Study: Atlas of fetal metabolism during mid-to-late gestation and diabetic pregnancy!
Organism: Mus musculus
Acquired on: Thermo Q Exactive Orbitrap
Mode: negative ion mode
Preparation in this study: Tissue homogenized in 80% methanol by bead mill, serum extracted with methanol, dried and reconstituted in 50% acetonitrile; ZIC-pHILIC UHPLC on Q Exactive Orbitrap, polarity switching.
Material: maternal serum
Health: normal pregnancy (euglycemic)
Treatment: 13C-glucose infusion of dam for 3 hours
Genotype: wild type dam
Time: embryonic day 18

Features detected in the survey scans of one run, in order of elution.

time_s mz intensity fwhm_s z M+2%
1004 294.9157 3.5e5 19 - -
1004 182.9871 3.3e5 32 - -
1004 228.9560 3.2e5 25 - -
1004 122.9467 3.2e5 26 - -
1004 188.9491 3.0e5 26 - -
1004 270.9776 3.0e5 19 - -
1004 188.9013 2.9e5 16 - -
1004 205.9644 2.6e5 16 - -
1004 310.9337 2.5e5 25 - -
1004 400.8872 2.4e5 16 - -
1004 167.0141 2.4e5 19 - -
1004 228.8818 2.4e5 16 - -
1004 188.9564 2.2e5 22 - -
1004 749.7571 2.2e5 13 - -
1004 537.8297 2.1e5 16 - -
1004 183.0234 2.1e5 26 - -
1004 140.9950 2.1e5 29 - -
1004 568.8294 2.0e5 13 - -
1004 760.7487 2.0e5 16 - -
1004 163.0146 2.0e5 19 - -
1004 674.7928 1.9e5 13 - -
1004 139.9924 1.9e5 16 - -
1004 206.9586 1.8e5 19 - -
1004 376.9047 1.8e5 22 - -
1004 696.7735 1.7e5 32 - -
1004 780.7559 1.7e5 19 - -
1004 372.8910 1.7e5 26 - -
1004 163.9925 1.6e5 29 - -
1004 166.9345 1.6e5 22 - -
1004 294.8316 1.5e5 16 - -
1004 334.9212 1.5e5 19 - -
1004 109.9843 1.4e5 16 - -
1004 202.9510 1.4e5 26 - -
1004 416.8972 1.4e5 19 - -
1004 261.9163 1.4e5 19 - -
1004 83.7238 1.3e5 16 - -
1004 143.9897 1.2e5 26 - -
1004 188.9214 1.1e5 29 - -
1004 402.8822 9.6e4 16 - -
1004 312.8546 9.4e4 19 - -
1004 99.0046 9.3e4 26 - -
1004 158.9870 7.2e4 19 - -
1004 162.9303 7.0e4 19 - -
1007 100.9574 6.0e5 29 - -
1007 122.9830 5.3e5 12 - -
1007 946.6592 4.5e5 12 - -
1007 587.7938 3.7e5 12 - -
1007 100.9961 3.6e5 19 - -
1007 122.9849 3.2e5 19 - -
1007 122.9751 3.1e5 19 - -
1007 188.9544 2.9e5 22 - -
1007 122.9557 2.8e5 29 - -
1007 188.9724 2.7e5 19 - -
1007 140.9321 2.7e5 29 - -
1007 356.3730 2.6e5 12 - -
1007 188.9183 2.5e5 16 - -
1007 228.9767 2.3e5 19 - -
1007 400.6512 2.2e5 22 - -
1007 184.8994 1.9e5 29 - -
1007 100.9908 1.9e5 32 - -
1007 140.9706 1.5e5 26 - -
1007 199.9548 1.2e5 32 - -
1007 144.9554 1.1e5 29 - -
1007 182.8964 8.8e4 119 - -
1010 302.8892 5.3e5 16 - -
1010 461.8353 3.8e5 12 - -
1010 100.9564 3.5e5 22 - -
1010 359.8687 3.0e5 13 - -
1010 100.9808 2.7e5 29 - -
1010 668.7602 2.5e5 12 - -
1010 115.0020 8.5e4 445 - -
1010 248.9956 7.6e4 26 - -
1013 253.9048 5.2e5 13 - -
1013 204.9428 3.2e5 13 - -
1013 204.8787 2.9e5 19 - -
1013 204.8329 1.9e5 16 - -
1013 269.8997 1.9e5 13 - -
1016 384.8138 5.9e5 13 - -
1016 368.8398 5.8e5 13 - -
1016 306.8659 5.1e5 16 - -
1016 548.7431 5.0e5 13 - -
1016 266.9125 4.9e5 16 - -
1016 344.8604 4.9e5 13 - -
1016 504.7535 4.4e5 10 - -
1016 269.8789 3.4e5 13 - -
1016 488.8055 3.2e5 13 - -
1016 158.9485 2.9e5 16 - -
1016 146.9848 1.9e5 32 - -
1016 181.9457 1.6e5 16 - -
1016 180.9504 1.1e5 16 - -
1016 106.9921 9.5e4 16 - -
1020 504.7797 5.1e5 13 - -
1020 466.7591 5.0e5 13 - -
1020 564.7170 4.7e5 10 - -
1020 360.8342 4.1e5 13 - -
1020 586.6989 4.1e5 13 - -
1020 116.9707 3.9e5 19 - -
1020 244.9302 3.6e5 19 - -
1020 444.7773 3.3e5 13 - -
1020 520.7269 2.8e5 10 - -
1020 182.9021 1.4e5 16 - -
1020 325.8447 1.2e5 19 - -
1020 182.9371 1.1e5 34 - -
1020 216.9296 9.0e4 16 - -
1020 116.9474 8.5e4 40 - -
1020 264.8746 6.5e4 19 - -
1023 482.7330 4.7e5 13 - -
1023 460.7514 4.6e5 16 - -
1023 285.8527 4.5e5 16 - -
1023 400.7877 4.5e5 19 - -
1023 116.9531 3.9e5 16 - -
1023 580.6909 3.9e5 16 - -
1023 542.7353 3.5e5 13 - -
1023 98.9469 3.3e5 13 - -
1023 376.8082 3.3e5 13 - -
1023 138.9216 2.8e5 19 - -
1023 602.6727 2.7e5 13 - -
1023 203.9067 2.7e5 16 - -
1023 220.8501 2.5e5 16 - -
1023 642.6912 2.5e5 10 - -
1023 116.9614 2.3e5 29 - -
1023 220.8970 2.0e5 13 - -
1023 618.6469 1.8e5 13 - -
1023 194.9064 1.8e5 19 - -
1023 224.8821 1.7e5 13 - -
1023 582.6890 1.7e5 13 - -
1023 160.9408 1.7e5 23 - -
1023 384.8396 1.6e5 13 - -
1023 680.6472 1.6e5 13 - -
1023 362.7932 1.5e5 10 - -
1023 536.7009 1.5e5 10 - -
1023 220.7979 1.4e5 16 - -
1023 341.8192 1.4e5 13 - -
1023 220.9249 1.3e5 10 - -
1023 160.8926 1.3e5 26 - -
1023 240.8945 1.2e5 13 - -
1023 160.9535 1.1e5 26 - -
1023 644.6898 1.1e5 13 - -
1023 378.8061 1.0e5 13 - -
1023 620.6453 1.0e5 16 - -
1023 154.9065 1.0e5 16 - -
1023 154.8617 9.4e4 26 - -
1023 682.6444 8.1e4 13 - -
1023 482.7975 7.8e4 13 - -
1023 742.6472 6.7e4 16 - -
1026 177.9298 5.9e5 23 - -
1026 115.9739 4.8e5 26 - -
1026 558.7089 4.3e5 13 1 37
1026 498.7071 4.3e5 13 - -
1026 301.8266 4.2e5 16 - -
1026 596.6646 4.1e5 13 - -
1026 416.7618 3.9e5 13 - -
1026 620.7090 3.2e5 13 - -
1026 97.9822 3.0e5 26 - -
1026 236.8193 2.9e5 20 - -
1026 522.7511 2.8e5 16 - -
1026 236.8722 2.7e5 17 - -
1026 198.8725 2.5e5 16 - -
1026 658.6650 2.2e5 16 - -
1026 72.9614 2.2e5 19 - -
1026 198.9133 2.1e5 17 - -
1026 154.8923 2.0e5 16 - -
1026 236.8699 1.9e5 20 - -
1026 198.9320 1.7e5 13 - -
1026 634.6204 1.7e5 13 - -
1026 696.6205 1.7e5 10 - -
1026 280.8486 1.6e5 13 - -
1026 72.9745 1.6e5 19 - -
1026 660.6634 1.5e5 10 - -
1026 154.9204 1.5e5 17 - -
1026 202.9000 1.4e5 20 - -
1026 622.7076 1.4e5 16 - -
1026 159.9636 1.3e5 23 - -
1026 72.9521 1.2e5 16 - -
1026 196.9245 1.0e5 23 - -
1026 718.6022 1.0e5 13 - -
1026 197.9196 9.7e4 16 - -
1026 179.9091 9.7e4 23 - -
1026 97.9633 9.3e4 20 - -
1026 362.8581 9.3e4 20 - -
1026 182.9090 8.8e4 23 - -
1026 734.5756 8.3e4 17 - -
1026 244.8917 7.8e4 17 - -
1026 141.9530 7.1e4 20 - -
1026 758.6203 6.8e4 13 - -
1026 72.9763 6.6e4 20 - -
1026 115.0150 6.2e4 23 - -
1026 95.9736 5.2e4 17 - -
1029 116.9239 5.8e5 26 - -
1029 242.8937 5.6e5 23 - -
1029 240.8560 5.2e5 20 - -
1029 476.7251 4.8e5 16 - -
1029 636.6832 4.7e5 13 - -
1029 538.7251 4.6e5 16 - -
1029 360.8602 4.4e5 20 - -
1029 498.7714 4.0e5 16 - -
1029 574.6831 3.9e5 17 - -
1029 432.7355 3.3e5 13 - -
1029 674.6383 3.2e5 17 - -
1029 514.6805 3.1e5 13 - -
1029 141.9719 3.1e5 26 - -
1029 340.8114 2.9e5 20 - -
1029 612.6385 2.6e5 17 - -
1029 638.6813 2.3e5 13 - -
1029 392.7820 2.2e5 13 - -
1029 160.8944 2.1e5 10 - -
1029 598.7273 1.9e5 17 - -
1029 174.9225 1.9e5 23 - -
1029 401.7819 1.8e5 13 - -
1029 440.7672 1.8e5 13 - -
1029 576.6811 1.7e5 17 - -
1029 676.6367 1.6e5 17 - -
1029 296.8220 1.6e5 16 - -
1029 500.7699 1.5e5 13 - -
1029 159.0048 1.4e5 26 - -
1029 378.7672 1.3e5 17 - -
1029 303.8247 1.3e5 13 - -
1029 232.9037 1.3e5 23 - -
1029 736.6393 1.3e5 13 - -
1029 614.6371 1.2e5 17 - -
1029 219.8808 1.2e5 17 - -
1029 363.8267 1.1e5 17 - -
1029 179.9280 1.1e5 17 - -
1029 357.7930 1.1e5 10 - -
1029 210.8801 1.1e5 13 - -
1029 600.7254 9.7e4 13 - -
1029 394.7799 9.3e4 13 - -
1029 119.0000 9.2e4 20 - -
1029 698.6188 9.1e4 13 - -
1029 100.9630 8.7e4 26 - -
1029 240.8622 8.7e4 13 - -
1029 738.6380 8.7e4 10 - -
1029 540.7237 8.6e4 17 - -
1029 714.5932 8.6e4 13 - -
1029 478.7233 8.3e4 13 - -
1029 130.9735 8.0e4 23 - -
1029 650.5937 6.6e4 13 - -
1029 640.6806 6.4e4 13 - -
1029 516.6786 6.4e4 16 - -
1029 750.5498 6.2e4 10 - -
1029 578.6819 5.9e4 23 - -
1029 114.9786 5.8e4 20 - -
1029 314.8495 5.7e4 13 - -
1029 160.9567 5.4e4 20 - -
1029 652.5921 5.3e4 13 - -
1033 116.9910 5.4e5 16 - -
1033 116.9535 4.4e5 26 - -
1033 160.9708 2.3e5 13 - -
1033 198.9355 2.2e5 16 - -
1033 72.9750 2.1e5 16 - -
1033 161.0013 1.8e5 26 - -
1033 198.9779 1.8e5 20 - -
1033 72.9844 1.6e5 23 - -
1033 154.9641 1.4e5 20 - -
1033 203.9111 1.0e5 20 - -
1033 72.9602 9.7e4 23 - -
1033 194.9477 8.2e4 34 - -
1033 95.9940 4.8e4 13 - -
1033 144.9528 4.7e4 13 - -
1033 340.8282 4.3e4 20 - -
1036 160.9273 1.6e5 20 - -
1036 121.9652 9.2e4 20 - -
1036 259.8777 8.5e4 20 - -
1036 224.9205 7.9e4 36 - -
1036 124.9641 7.9e4 17 - -
1036 202.9165 6.1e4 27 - -
1036 150.9578 5.5e4 24 - -
1036 184.9865 4.2e4 67 - -
1039 85.0102 6.3e4 24 - -
1039 176.9372 6.0e4 17 - -
1043 184.9506 2.6e4 14 - -
1046 182.9481 2.5e4 32 - -
1046 604.6714 2.0e4 14 - -
1050 182.9904 9.8e4 40 - -
1050 182.9545 7.7e4 35 - -
1050 586.6994 3.6e4 21 - -
1050 566.7155 1.8e4 17 - -
1050 526.7610 1.6e4 18 - -
1053 548.7436 3.7e4 25 - -
1053 570.7253 3.2e4 21 - -
1053 450.7856 2.7e4 25 - -
1053 156.9067 1.6e4 108 - -
1053 506.7526 1.6e4 18 - -
1057 448.7879 1.4e5 29 - -
1057 488.7804 3.6e4 25 - -
1057 472.8066 2.8e4 29 - -
1057 554.7512 2.5e4 25 - -
1057 532.7700 2.4e4 25 - -
1057 368.8403 2.1e4 36 - -
1057 538.7777 1.7e4 50 - -
1057 380.8208 1.6e4 14 - -
1057 95.0024 1.5e4 57 - -
1061 366.8425 1.4e5 36 - -
1061 432.8140 9.5e4 40 - -
1061 298.8754 3.5e4 29 - -
1061 212.9566 2.9e4 36 - -
1061 364.8466 2.6e4 29 - -
1061 256.8625 2.0e4 33 - -
1061 312.8738 1.8e4 65 - -
1061 324.8547 1.8e4 22 - -
1061 404.8387 1.7e4 33 - -
1061 456.8333 1.7e4 39 - -
1061 434.8120 1.6e4 29 - -
1061 388.8655 1.5e4 44 - -
1061 440.8014 1.4e4 25 - -
1061 486.7845 1.4e4 25 - -
1064 388.8502 2.6e4 36 - -
1064 410.8317 2.0e4 47 - -
1064 101.9792 1.9e4 108 - -
1064 278.9285 1.8e4 25 - -
1064 296.8549 1.8e4 36 - -
1064 308.8811 1.7e4 50 - -
1068 350.8686 9.6e4 68 - -
1068 216.9297 5.7e4 61 - -
1068 416.8406 5.5e4 50 - -
1068 282.9019 4.5e4 51 - -
1068 280.8812 2.5e4 90 - -
1068 464.8080 2.1e4 65 - -
1068 205.9154 2.0e4 43 - -
1068 480.7819 1.7e4 44 - -
1068 482.7752 1.5e4 29 - -
1068 287.9915 1.4e4 86 - -
1071 310.8763 2.1e5 72 1 -
1071 210.9248 4.7e4 83 - -
1071 184.9341 2.8e4 25 - -
1071 174.9164 2.7e4 90 - -
1071 184.8926 2.5e4 64 - -
1071 400.8663 2.4e4 129 - -
1071 492.7882 2.1e4 40 - -
1071 458.8021 2.0e4 54 - -
1071 348.8730 1.9e4 54 - -
1071 514.7698 1.8e4 28 - -
1071 94.9544 1.7e4 50 - -
1071 332.8653 1.4e4 61 - -
1071 344.8611 1.4e4 47 - -
1075 288.8945 6.4e4 68 - -
1075 470.8089 1.6e4 54 - -
1075 382.8617 1.6e4 86 - -
1079 240.8886 3.4e4 83 - -
1082 334.8945 4.9e4 217 - -
1082 250.9176 2.5e4 94 - -
1082 182.9791 2.2e4 47 - -
1082 292.8740 1.9e4 100 - -
1086 171.9587 2.2e4 259 - -
1086 358.8456 2.2e4 86 - -
1086 182.9456 1.9e4 25 - -
1086 325.1828 1.6e4 185 - -
1089 228.9305 2.3e5 317 1 -
1089 272.9206 2.7e4 266 - -
1089 327.9836 2.4e4 104 - -
1089 442.8280 2.3e4 118 - -
1089 536.7805 2.2e4 206 - -
1089 498.7962 1.7e4 111 - -
1093 294.9022 9.1e4 224 - -
1093 270.8920 5.2e4 224 - -
1093 266.9281 3.9e4 304 - -
1093 476.8149 2.5e4 178 - -
1093 454.8339 2.0e4 213 - -
1093 393.9549 1.7e4 93 - -
1093 437.8230 1.5e4 139 - -
1093 120.0109 1.4e4 273 - -
1097 182.9876 7.5e4 54 - -
1097 330.8582 3.1e4 293 1 -
1097 316.8912 2.4e4 311 - -
1100 370.8505 4.5e4 234 - -
1100 392.8328 3.7e4 164 - -
1104 185.0277 2.5e4 61 - -
1104 352.8401 2.0e4 143 - -
1104 95.0040 1.7e4 44 - -
1104 386.8452 1.7e4 289 - -
1107 200.9559 8.9e4 303 - -
1111 188.9378 3.3e5 313 - -
1111 162.9590 7.9e4 317 - -
1111 482.8220 1.4e4 192 - -
1111 118.0074 1.4e4 304 - -
1115 312.9129 3.2e4 310 - -
1122 116.9269 1.0e5 272 - -
1122 183.0270 7.6e4 14 - -
1122 224.9144 3.9e4 303 - -
1122 300.9154 2.4e4 262 - -
1122 184.9344 2.3e4 29 - -
1122 430.8166 1.9e4 238 - -
1122 182.9792 1.6e4 89 - -
1125 182.8984 6.8e4 43 - -
1125 103.9973 2.1e4 314 - -
1125 264.9072 2.1e4 279 - -
1125 310.8842 1.4e4 153 - -
1129 194.9044 5.5e4 272 - -
1129 426.8531 1.5e4 245 - -
1140 183.0281 9.0e4 32 - -
1140 95.0034 1.8e4 90 - -
1151 146.9644 1.7e4 160 - -
1154 460.8407 2.5e4 303 - -
1161 182.8959 7.5e4 36 - -
1161 184.8927 2.4e4 36 - -
1161 94.9545 1.6e4 86 - -
1165 184.9289 1.6e4 60 - -
1172 184.9657 1.7e5 321 - -
1172 183.0276 8.3e4 14 - -
1172 438.8589 1.4e4 292 - -
